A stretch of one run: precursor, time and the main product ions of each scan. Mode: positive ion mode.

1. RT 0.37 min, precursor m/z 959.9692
Mass,abundance
130.050,0.30
130.969,0.47
212.835,0.32
246.022,0.42
282.147,0.33
294.825,0.30
433.496,0.32
452.778,0.37
516.912,0.36
574.935,0.37
683.493,0.38
691.801,0.36
700.859,0.35
808.428,0.42
842.232,0.30
880.427,0.32
916.990,0.41
959.955,1.00

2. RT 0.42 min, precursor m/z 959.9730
Mass,abundance
132.096,0.25
175.118,0.36
176.121,0.25
184.100,0.37
211.189,0.32
290.169,0.30
295.971,0.29
298.105,0.34
487.165,0.26
565.848,0.30
617.095,0.29
647.533,0.45
662.805,0.39
666.946,0.23
782.816,0.35
826.974,0.23
857.508,0.35
959.973,1.00

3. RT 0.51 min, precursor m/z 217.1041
Mass,abundance
109.032,0.30
116.049,0.31
116.068,0.25
116.996,0.23
126.060,0.31
128.983,0.42
132.103,0.20
147.012,0.27
173.128,0.11
174.106,0.27
174.990,0.29
177.009,0.22
188.066,0.31
189.075,0.28
193.005,0.09
194.030,0.31
201.129,0.23
217.105,1.00

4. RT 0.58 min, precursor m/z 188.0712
Mass,abundance
113.960,0.24
115.052,0.20
117.057,0.28
118.062,0.25
132.096,0.28
133.102,0.23
137.972,0.18
141.094,0.19
143.072,0.29
143.125,0.22
144.077,0.22
146.053,0.25
147.061,0.23
147.078,0.29
167.091,0.26
168.016,0.20
170.057,0.23
188.068,1.00

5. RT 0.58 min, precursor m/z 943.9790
Mass,abundance
399.060,0.35
405.494,0.17
444.202,0.40
460.266,0.17
487.056,0.36
512.876,0.33
566.985,0.39
595.837,0.19
639.211,0.30
657.916,0.41
687.767,0.39
688.190,0.25
838.564,0.29
851.122,0.37
927.641,0.32
937.864,0.24
938.437,0.21
943.992,1.00

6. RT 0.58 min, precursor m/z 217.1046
Mass,abundance
128.990,0.30
144.086,0.03
155.105,0.33
157.084,0.20
172.043,0.29
172.968,0.12
173.078,0.24
183.103,0.24
198.053,0.39
199.951,0.20
215.129,0.24
217.106,1.00

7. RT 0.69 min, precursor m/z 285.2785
Mass,abundance
101.071,0.15
149.131,1.00
151.016,0.28
162.977,0.31
164.983,0.35
166.934,0.28
199.063,0.40
209.112,0.30
227.218,0.34
241.053,0.37
242.015,0.23
248.131,0.35
251.203,0.22
274.705,0.05
279.207,0.05
283.128,0.51
285.280,0.82

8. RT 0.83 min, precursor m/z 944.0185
Mass,abundance
78.989,0.11
652.724,0.25
665.332,0.86
765.963,0.68
777.257,0.64
834.631,0.70
837.785,0.55
850.772,0.55
850.935,0.64
855.055,0.82
861.977,1.00

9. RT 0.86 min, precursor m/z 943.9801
Mass,abundance
197.021,1.00
416.150,0.47
528.011,0.55
534.902,0.57
660.700,0.17
668.920,0.60
701.834,0.50
735.388,0.28
736.786,0.68
769.945,0.32
785.390,0.47
808.739,0.72
830.732,0.40
834.017,0.80
850.552,0.17
851.992,0.43
910.409,0.10
941.620,0.82

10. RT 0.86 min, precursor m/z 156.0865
Mass,abundance
110.070,0.87
113.067,0.80
154.083,1.00

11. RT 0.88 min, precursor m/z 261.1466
Mass,abundance
105.069,0.48
107.874,0.58
110.011,0.49
114.057,0.38
128.081,0.43
132.101,1.00
170.122,0.45
174.991,0.48
177.947,0.45
198.120,0.56
200.207,0.44
216.035,0.46
225.120,0.48
228.004,0.40
241.013,0.41
242.173,0.42
244.084,0.40
261.145,0.90

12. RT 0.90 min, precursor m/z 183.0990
Mass,abundance
98.064,0.20
110.961,0.32
113.966,0.15
123.075,0.26
124.072,0.29
125.050,0.22
136.073,0.25
140.063,0.28
141.091,0.21
141.960,0.26
149.063,0.21
155.070,0.27
159.973,0.19
163.150,0.29
164.985,0.25
181.074,0.88
181.129,0.10
183.098,1.00

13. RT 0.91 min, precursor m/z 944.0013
Mass,abundance
177.062,0.27
241.053,0.23
397.281,0.34
401.743,0.24
528.336,0.18
614.917,0.33
624.940,0.50
679.021,0.27
683.680,0.16
698.864,0.23
700.159,0.14
722.060,0.20
737.807,0.26
760.960,0.16
803.451,0.30
825.944,0.19
935.870,0.18
943.988,1.00

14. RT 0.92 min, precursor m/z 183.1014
Mass,abundance
114.952,0.34
116.960,0.24
124.006,0.26
124.050,0.48
125.059,0.29
126.089,0.27
138.932,0.24
141.961,0.77
143.993,0.34
147.003,0.26
147.046,0.27
158.023,0.24
159.121,0.27
165.011,0.33
165.057,0.42
172.900,0.21
181.072,0.47
183.101,1.00

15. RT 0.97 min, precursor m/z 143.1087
Mass,abundance
107.082,0.16
120.058,0.54
123.048,0.51
125.095,0.50
125.143,0.38
126.093,0.34
141.094,0.36
143.107,1.00

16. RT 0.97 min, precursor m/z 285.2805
Mass,abundance
125.103,0.40
157.087,0.44
169.163,0.34
170.886,0.39
185.112,0.33
211.143,0.31
213.178,0.38
220.185,0.35
224.932,0.33
229.060,0.63
232.971,0.43
233.221,0.40
242.929,0.52
244.950,0.16
246.988,0.28
249.144,0.41
281.793,0.33
285.277,1.00

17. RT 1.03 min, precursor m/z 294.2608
Mass,abundance
98.100,0.18
141.096,0.13
142.124,0.14
145.028,0.13
160.133,1.00
160.157,0.10
161.141,0.30
191.111,0.08
194.088,0.10
205.987,0.13
211.204,0.15
221.009,0.16
233.005,0.17
235.084,0.10
237.151,0.13
264.978,0.15
274.990,0.09

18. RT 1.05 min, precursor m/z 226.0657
Mass,abundance
111.967,0.19
116.064,0.17
118.088,0.27
140.990,0.27
143.103,0.26
147.114,0.19
157.994,0.19
165.113,0.08
167.027,0.21
167.099,0.24
177.905,0.16
183.113,0.20
184.984,0.17
199.007,0.23
226.068,1.00

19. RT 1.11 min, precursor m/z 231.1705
Mass,abundance
116.068,0.33
119.087,0.35
132.101,0.62
145.002,0.33
145.962,0.33
159.106,0.49
164.110,0.35
166.115,0.40
183.112,0.69
184.116,0.81
186.158,0.37
190.967,0.50
213.073,0.39
221.045,0.41
229.118,0.35
229.152,0.99
229.215,0.69
231.169,1.00

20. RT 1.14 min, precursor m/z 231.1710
Mass,abundance
97.989,0.34
116.073,0.32
118.088,0.26
123.112,0.26
131.003,0.26
132.105,0.56
142.960,0.30
143.976,0.36
151.082,0.28
158.963,0.32
175.150,0.36
183.111,0.60
185.163,0.27
189.031,0.26
190.961,0.30
217.089,0.29
229.152,0.36
231.172,1.00

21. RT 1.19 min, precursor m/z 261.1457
Mass,abundance
94.873,0.20
101.059,0.43
130.048,0.17
132.101,0.44
159.093,0.37
168.979,0.28
190.083,0.44
198.109,0.49
213.064,0.35
219.940,0.27
231.080,0.43
243.044,0.33
244.122,1.00
257.059,0.40

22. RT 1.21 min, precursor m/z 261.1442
Mass,abundance
120.045,0.23
130.048,0.22
132.102,1.00
133.107,0.37
143.117,0.23
147.111,0.25
165.922,0.25
171.006,0.21
174.088,0.21
183.984,0.26
198.112,0.41
199.110,0.27
220.081,0.25
225.123,0.25
243.138,0.28
244.122,0.30
244.959,0.26
245.136,0.22

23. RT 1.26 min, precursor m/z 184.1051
Mass,abundance
97.026,0.60
97.969,0.69
106.048,0.53
109.057,0.73
112.957,0.77
120.082,0.73
123.077,0.84
123.959,0.79
126.955,0.66
127.047,0.53
130.964,0.66
141.961,0.95
143.966,0.73
144.992,0.60
159.981,0.68
169.152,0.73
184.103,1.00

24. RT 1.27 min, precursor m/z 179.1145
Mass,abundance
118.092,0.98
136.069,1.00
150.015,0.52
160.079,0.67
177.009,0.56

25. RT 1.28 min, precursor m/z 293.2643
Mass,abundance
115.001,0.22
136.032,0.19
139.040,0.22
142.122,0.52
159.890,0.16
160.135,1.00
161.148,0.18
164.044,0.18
165.052,0.15
193.160,0.17
212.870,0.15
231.107,0.16
239.101,0.17
241.115,0.15
273.214,0.18
276.040,0.14
277.114,0.14
291.097,0.16

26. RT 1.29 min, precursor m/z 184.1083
Mass,abundance
97.062,0.55
97.970,0.58
113.887,0.10
121.986,0.52
124.048,0.55
126.091,0.23
140.973,0.51
141.039,0.17
141.958,1.00
141.984,0.70
143.959,0.46
144.995,0.37
151.062,0.51
155.065,0.45
165.090,0.47

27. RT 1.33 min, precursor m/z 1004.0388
Mass,abundance
259.926,0.16
353.090,0.22
486.195,0.17
535.768,0.11
696.336,0.18
751.836,0.17
775.727,0.20
786.171,0.16
798.838,0.14
856.098,0.18
878.834,0.20
921.987,0.12
923.051,0.10
943.989,1.00
944.988,0.44
945.955,0.11
947.388,0.19
1001.913,0.12

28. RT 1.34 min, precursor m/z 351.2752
Mass,abundance
79.099,0.13
181.054,0.49
184.071,0.26
187.091,0.31
218.172,0.31
270.108,0.50
289.912,0.21
290.288,0.23
313.172,0.38
335.176,0.41
349.202,1.00

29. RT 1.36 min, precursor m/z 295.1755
Mass,abundance
86.969,0.18
98.096,0.13
114.094,0.12
121.102,0.11
135.075,0.15
142.120,0.12
160.134,0.34
168.845,0.12
174.992,0.13
176.916,0.14
177.165,0.13
183.101,0.34
216.014,0.16
235.096,0.12
249.072,0.14
249.182,0.13
257.030,0.11
293.241,1.00

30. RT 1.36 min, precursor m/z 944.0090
Mass,abundance
227.119,0.23
239.258,0.09
657.972,0.11
699.680,0.13
701.239,0.10
720.713,0.10
742.897,0.25
767.716,0.13
772.338,0.21
779.306,0.17
790.865,0.12
793.049,0.19
808.943,0.19
818.890,0.09
853.137,0.13
860.511,0.10
869.531,0.12
944.011,1.00

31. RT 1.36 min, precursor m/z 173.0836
Mass,abundance
99.044,0.33
108.031,0.13
110.030,0.17
114.068,0.52
114.093,1.00
139.054,0.44
155.966,0.56
159.073,0.37

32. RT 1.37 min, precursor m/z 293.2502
Mass,abundance
78.041,0.24
113.957,0.14
123.046,0.25
140.105,0.15
142.114,0.17
159.973,0.11
160.064,0.19
160.134,1.00
161.065,0.25
161.134,0.20
162.137,0.20
207.094,0.15
221.119,0.13
221.193,0.18
225.060,0.09
231.113,0.24
249.053,0.28
274.122,0.20

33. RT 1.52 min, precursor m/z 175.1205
Mass,abundance
110.005,0.12
113.073,0.59
131.001,0.48
132.980,0.49
135.997,0.34
141.096,0.25
146.041,0.49
155.107,0.54
157.126,0.56
173.078,1.00

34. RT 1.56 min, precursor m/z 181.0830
Mass,abundance
97.970,0.41
115.978,0.44
139.969,0.39
141.129,0.34
141.957,1.00
145.007,0.39
152.108,0.41
157.044,0.37
159.976,0.43
160.964,0.27
160.997,0.47
163.053,0.41
165.090,0.33
179.067,0.38
179.114,0.41
181.082,0.72

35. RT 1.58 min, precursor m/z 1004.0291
Mass,abundance
639.189,0.12
662.343,0.10
693.036,0.19
713.427,0.23
723.011,0.20
733.769,0.16
734.783,0.35
775.078,0.29
834.436,0.34
848.127,0.13
889.852,0.24
943.987,1.00
944.975,0.47
945.018,0.37
946.022,0.24
946.138,0.11
952.288,0.29
981.551,0.17

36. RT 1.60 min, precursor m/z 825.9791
Mass,abundance
149.946,0.29
247.873,0.25
287.899,0.31
310.904,0.23
385.083,0.22
422.871,0.26
495.927,0.25
510.921,0.23
545.108,0.31
552.993,0.30
633.922,0.32
649.033,0.20
673.912,0.25
675.985,0.27
693.943,0.24
737.056,0.22
822.984,0.32
825.974,1.00

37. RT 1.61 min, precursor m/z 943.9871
Mass,abundance
195.065,0.35
245.897,0.31
342.049,0.21
471.753,0.32
555.936,0.36
626.932,0.27
644.993,0.22
676.668,0.40
709.203,0.34
735.010,0.20
736.840,0.22
752.939,0.30
770.078,0.27
774.607,0.22
840.016,0.44
852.067,0.25
901.006,0.39
943.998,1.00

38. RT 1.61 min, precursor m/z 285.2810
Mass,abundance
111.082,0.42
135.116,0.40
163.115,0.54
164.985,0.42
165.083,0.55
179.062,0.43
201.188,0.43
225.102,0.36
247.254,0.57
248.246,0.23
248.268,0.24
283.124,0.51
283.158,1.00
283.188,0.23
285.278,0.35

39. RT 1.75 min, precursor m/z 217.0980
Mass,abundance
113.027,0.21
119.087,0.18
128.981,0.20
135.116,0.16
144.081,0.18
159.106,0.20
170.982,0.18
176.004,0.22
177.009,0.16
178.054,0.18
181.121,0.24
183.103,0.40
184.106,0.17
185.030,0.20
193.000,0.19
198.160,0.16
206.916,0.17
217.101,1.00

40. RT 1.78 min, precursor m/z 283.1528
Mass,abundance
126.066,0.38
137.099,0.43
201.182,0.49
210.233,0.39
214.003,0.57
217.153,0.38
219.211,0.40
221.039,0.53
221.080,0.47
223.092,1.00
225.102,0.44
235.026,0.49
247.250,0.54
264.896,0.51
265.244,0.42
281.132,0.96
281.219,0.42
283.156,0.90

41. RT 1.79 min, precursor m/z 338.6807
Mass,abundance
109.068,0.40
169.974,0.21
177.152,0.08
178.048,0.08
188.916,0.46
202.874,0.41
217.194,0.45
223.109,0.41
247.025,0.23
249.986,0.33
261.156,0.45
290.793,0.17
304.123,0.05
323.038,0.37
337.103,1.00

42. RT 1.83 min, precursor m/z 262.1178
Mass,abundance
80.893,0.80
132.002,0.57
148.081,1.00
153.094,0.66
164.909,0.15
183.102,0.79
202.050,0.51
205.011,0.52
218.090,0.75
234.106,0.62
242.976,0.43

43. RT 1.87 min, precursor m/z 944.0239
Mass,abundance
191.884,0.13
351.155,0.87
382.661,0.22
389.107,0.78
421.239,0.87
431.128,0.60
445.119,0.93
630.653,0.56
638.506,0.11
668.862,0.56
728.564,0.80
736.271,1.00
789.912,0.22
793.972,0.56
802.129,0.96
848.891,0.58
905.358,0.93
908.708,0.64

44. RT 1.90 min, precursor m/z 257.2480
Mass,abundance
139.044,0.55
140.043,0.34
175.002,0.30
187.921,0.34
195.126,0.38
196.968,0.27
223.174,0.28
237.151,0.27
238.234,0.36
239.138,0.28
240.151,0.29
241.034,0.39
255.125,0.21
255.151,0.28
255.240,0.34
257.250,1.00

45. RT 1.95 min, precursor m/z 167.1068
Mass,abundance
109.061,0.55
141.055,0.82
146.022,1.00
146.084,0.75
149.065,0.91
149.082,0.38
149.968,0.71
151.069,0.49
151.113,0.71
165.087,0.68

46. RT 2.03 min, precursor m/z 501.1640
Mass,abundance
137.062,0.14
156.075,0.15
298.162,0.12
310.086,0.12
352.764,0.11
357.802,0.13
361.167,0.17
387.245,0.11
405.120,0.11
411.179,0.16
415.285,0.14
453.713,0.13
479.913,0.12
493.253,0.12
498.491,0.13
498.731,0.13
499.176,0.12
501.157,1.00

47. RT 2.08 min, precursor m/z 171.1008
Mass,abundance
109.028,0.24
110.975,0.08
126.030,0.54
126.064,0.26
128.955,0.58
128.999,0.11
130.009,0.37
153.086,0.30
156.038,0.29
156.142,0.40
169.050,1.00
171.098,0.90

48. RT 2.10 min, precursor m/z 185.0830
Mass,abundance
97.966,0.24
109.099,0.20
113.966,0.21
123.081,0.38
125.059,0.18
127.034,0.17
137.054,0.17
139.040,0.23
140.043,0.17
141.962,0.23
145.926,0.17
153.056,0.50
159.970,0.17
165.090,0.26
167.142,0.15
170.057,0.28
183.100,0.27
185.079,1.00

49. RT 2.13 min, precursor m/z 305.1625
Mass,abundance
124.987,0.33
137.060,1.00
138.058,0.31
139.063,0.29
147.116,0.41
156.043,0.48
168.069,0.33
191.028,0.31
193.035,0.34
206.052,0.35
226.010,0.35
249.118,0.31
257.027,0.33
258.080,0.33
264.077,0.33
268.068,0.33
303.092,0.35
303.232,0.31

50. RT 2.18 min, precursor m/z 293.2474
Mass,abundance
100.073,0.27
102.103,0.24
136.073,0.31
149.138,0.32
151.115,0.30
160.133,1.00
161.144,0.36
186.916,0.26
195.140,0.31
201.072,0.23
221.113,0.28
232.042,0.27
245.092,0.23
248.139,0.22
259.117,0.24
265.139,0.32
273.216,0.21
291.146,0.25

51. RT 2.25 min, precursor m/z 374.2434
Mass,abundance
145.083,0.28
148.078,0.37
185.111,0.33
194.054,0.31
199.090,0.34
203.044,0.28
219.143,0.30
241.148,0.30
332.169,0.33
342.155,0.37
347.699,0.39
356.132,0.31
357.214,1.00
358.207,0.56
359.158,0.35
372.169,0.38
372.216,0.37
372.227,0.41

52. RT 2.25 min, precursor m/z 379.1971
Mass,abundance
146.993,0.47
177.072,0.63
182.083,0.61
199.125,0.88
204.080,0.79
211.128,0.81
232.076,0.54
247.115,0.79
261.130,0.56
265.074,0.70
268.236,0.56
281.085,0.51
319.229,0.30
320.653,0.47
335.120,0.65
363.311,0.79
377.234,1.00
377.691,0.82

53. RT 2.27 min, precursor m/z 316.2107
Mass,abundance
85.929,0.32
102.094,0.38
109.061,0.32
119.920,0.36
127.036,0.33
130.141,0.36
173.128,0.31
185.077,0.35
194.060,0.32
197.079,0.59
201.050,0.36
206.979,0.38
209.076,0.38
223.070,0.32
225.116,0.51
235.096,0.34
253.086,0.36
316.209,1.00

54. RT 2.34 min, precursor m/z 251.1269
Mass,abundance
132.980,0.16
140.902,0.13
155.077,0.12
155.886,0.18
174.965,0.12
179.120,0.14
188.096,0.15
193.973,0.19
194.054,0.19
199.082,0.12
204.089,0.12
206.049,0.19
208.106,0.15
223.016,0.15
232.886,0.13
233.111,0.14
237.080,0.13
251.125,1.00

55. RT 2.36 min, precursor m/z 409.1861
Mass,abundance
116.962,0.14
129.860,0.14
149.063,0.15
183.067,0.14
191.133,0.15
210.161,0.15
217.092,0.18
223.103,0.17
239.123,0.14
252.090,0.16
292.132,0.18
304.818,0.16
347.306,0.15
349.219,0.16
378.155,0.16
389.206,0.16
407.295,0.19
409.182,1.00

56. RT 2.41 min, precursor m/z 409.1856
Mass,abundance
102.055,0.16
137.043,0.17
149.068,0.15
209.077,0.13
234.986,0.14
239.101,0.15
251.139,0.13
261.825,0.13
268.080,0.15
298.709,0.14
320.076,0.12
359.117,0.13
364.170,0.21
367.180,0.13
382.175,0.16
391.349,0.13
401.237,0.16
409.183,1.00

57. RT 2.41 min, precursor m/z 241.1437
Mass,abundance
101.063,0.23
115.144,0.28
132.101,0.28
132.174,0.21
167.104,0.21
169.072,0.25
173.982,0.21
185.117,0.22
196.976,0.20
197.131,0.92
214.190,0.25
223.101,0.32
223.132,0.23
225.111,0.25
225.141,0.28
239.089,0.26
239.138,0.22
241.143,1.00

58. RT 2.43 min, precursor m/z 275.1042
Mass,abundance
119.981,0.22
128.058,0.22
129.071,0.39
156.074,0.30
159.087,0.26
180.051,0.21
183.101,0.21
184.078,0.34
185.079,0.25
200.996,0.22
202.087,1.00
203.091,0.30
223.138,0.21
240.064,0.23
258.081,0.32
259.075,0.28
273.199,0.23
275.104,0.22

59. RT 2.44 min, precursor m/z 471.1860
Mass,abundance
117.057,0.20
160.131,0.17
167.062,0.18
219.064,0.19
233.156,0.21
254.179,0.18
257.059,0.18
268.158,0.18
283.121,0.22
283.151,0.20
302.945,0.21
324.105,0.22
361.929,0.27
396.170,0.17
468.271,0.27
468.572,0.25
469.111,0.18
471.185,1.00

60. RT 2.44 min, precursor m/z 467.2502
Mass,abundance
159.118,0.27
203.055,0.17
210.106,0.18
241.140,0.17
281.132,0.33
283.152,0.20
288.162,0.22
289.150,0.17
332.663,0.21
368.160,0.24
368.344,0.18
381.841,0.18
383.183,0.26
396.789,0.19
398.165,0.23
430.187,0.18
465.253,0.39
467.245,1.00

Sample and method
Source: Homo sapiens
Acquired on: maXis
Clinical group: healthy
Extract: ethanol-water (1:1)
Method: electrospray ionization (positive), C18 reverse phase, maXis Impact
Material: skin swab
Dataset: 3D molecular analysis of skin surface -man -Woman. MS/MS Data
